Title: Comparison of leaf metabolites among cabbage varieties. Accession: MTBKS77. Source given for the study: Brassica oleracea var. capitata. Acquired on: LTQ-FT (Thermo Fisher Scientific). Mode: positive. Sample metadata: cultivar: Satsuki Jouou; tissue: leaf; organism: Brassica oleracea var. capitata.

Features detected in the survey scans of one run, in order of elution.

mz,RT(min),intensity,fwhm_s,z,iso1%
379.044,40.27,1.3e4,20,-,-
383.367,40.30,1.9e4,50,-,-
540.604,40.30,1.5e4,27,-,-
1102.770,40.30,6.7e3,30,-,-
338.341,40.33,5.8e4,27,-,-
249.206,40.33,1.7e4,16,-,-
315.093,40.33,1.5e4,43,-,-
1120.650,40.33,9.2e3,18,-,-
1118.793,40.33,8.0e3,26,-,-
541.281,40.36,3.6e4,56,-,-
495.114,40.36,1.5e4,18,-,-
332.279,40.36,1.1e4,9,-,-
818.412,40.42,2.4e4,91,-,-
327.271,40.42,1.6e4,37,-,-
1124.722,40.42,1.4e4,17,-,-
376.021,40.42,1.3e4,21,-,-
767.486,40.42,9.1e3,28,-,-
359.261,40.42,8.4e3,60,-,-
308.000,40.45,2.4e4,41,-,-
339.345,40.45,2.0e4,61,-,-
420.332,40.45,1.1e4,10,-,-
532.308,40.45,8.3e3,12,-,-
416.214,40.48,5.1e4,7,-,-
376.305,40.48,4.2e4,9,-,-
812.419,40.48,1.0e4,35,-,-
376.288,40.48,8.0e3,19,-,-
446.253,40.51,5.4e4,13,-,-
794.235,40.51,2.8e4,13,-,-
867.371,40.51,2.5e4,8,-,-
299.149,40.51,2.3e4,10,-,-
460.269,40.51,2.0e4,15,-,-
380.038,40.51,1.8e4,15,-,-
235.185,40.51,1.2e4,37,-,-
216.116,40.51,1.2e4,8,-,-
1102.635,40.51,9.5e3,32,-,-
378.018,40.51,9.1e3,41,-,-
792.222,40.51,7.5e3,10,-,-
649.385,40.54,4.4e4,12,1,60
432.225,40.54,3.7e4,13,1,25
1018.019,40.54,1.6e4,8,-,-
